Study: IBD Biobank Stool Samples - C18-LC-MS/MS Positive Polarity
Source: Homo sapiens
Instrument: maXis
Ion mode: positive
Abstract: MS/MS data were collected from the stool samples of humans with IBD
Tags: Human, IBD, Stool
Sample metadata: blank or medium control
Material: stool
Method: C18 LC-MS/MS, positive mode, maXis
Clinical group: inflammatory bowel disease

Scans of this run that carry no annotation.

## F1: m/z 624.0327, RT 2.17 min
{"peaks": [[393.970, 26], [413.975, 21], [415.971, 21], [455.987, 20], [475.992, 26], [477.989, 43], [540.005, 111], [558.014, 39], [622.029, 999], [624.033, 21]]}

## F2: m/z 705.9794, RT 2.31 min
{"peaks": [[340.101, 100], [463.108, 100], [562.015, 103], [601.974, 121], [602.020, 129], [622.026, 124], [644.012, 999], [645.010, 215], [646.012, 135], [705.982, 138]]}

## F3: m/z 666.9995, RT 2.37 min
{"peaks": [[116.997, 98], [281.097, 100], [324.270, 109], [406.888, 98], [477.991, 98], [540.000, 188], [602.023, 117], [622.025, 999], [623.031, 296], [624.035, 132]]}

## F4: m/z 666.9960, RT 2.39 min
{"peaks": [[137.008, 105], [229.081, 89], [244.843, 96], [415.973, 124], [435.978, 89], [540.008, 209], [602.028, 133], [622.028, 999], [622.089, 117], [623.039, 169]]}

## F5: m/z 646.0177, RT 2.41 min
{"peaks": [[329.211, 80], [343.998, 86], [366.135, 105], [391.865, 89], [393.861, 81], [395.869, 90], [429.136, 112], [436.028, 93], [482.868, 89], [644.010, 999]]}

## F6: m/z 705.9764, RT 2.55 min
{"peaks": [[335.174, 86], [480.874, 90], [501.347, 75], [516.133, 77], [602.019, 144], [622.018, 73], [627.636, 73], [644.006, 999], [645.004, 100], [705.979, 114]]}

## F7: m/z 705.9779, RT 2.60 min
{"peaks": [[217.131, 100], [346.006, 96], [474.578, 96], [571.109, 88], [602.020, 152], [637.049, 96], [644.010, 999], [645.013, 306], [646.010, 102], [665.736, 118]]}

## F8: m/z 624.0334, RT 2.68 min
{"peaks": [[393.969, 31], [413.976, 20], [415.972, 21], [455.986, 32], [475.993, 29], [477.988, 50], [540.005, 114], [558.015, 40], [622.029, 999], [624.032, 23]]}

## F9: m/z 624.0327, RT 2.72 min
{"peaks": [[393.970, 35], [455.986, 24], [475.992, 32], [477.989, 49], [540.005, 108], [558.015, 44], [622.029, 999], [624.031, 23]]}

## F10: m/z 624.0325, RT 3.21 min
{"peaks": [[393.969, 36], [413.975, 25], [455.987, 23], [475.993, 30], [477.988, 51], [540.005, 114], [558.016, 48], [622.029, 999]]}

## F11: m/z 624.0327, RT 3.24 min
{"peaks": [[393.969, 41], [413.975, 22], [415.971, 22], [455.986, 26], [475.993, 34], [477.989, 54], [540.004, 143], [558.016, 45], [622.029, 999], [624.030, 26]]}

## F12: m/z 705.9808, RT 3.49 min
{"peaks": [[214.215, 131], [313.220, 96], [320.829, 101], [363.807, 96], [418.233, 109], [614.992, 104], [622.023, 184], [644.009, 999], [644.829, 139], [645.028, 118]]}
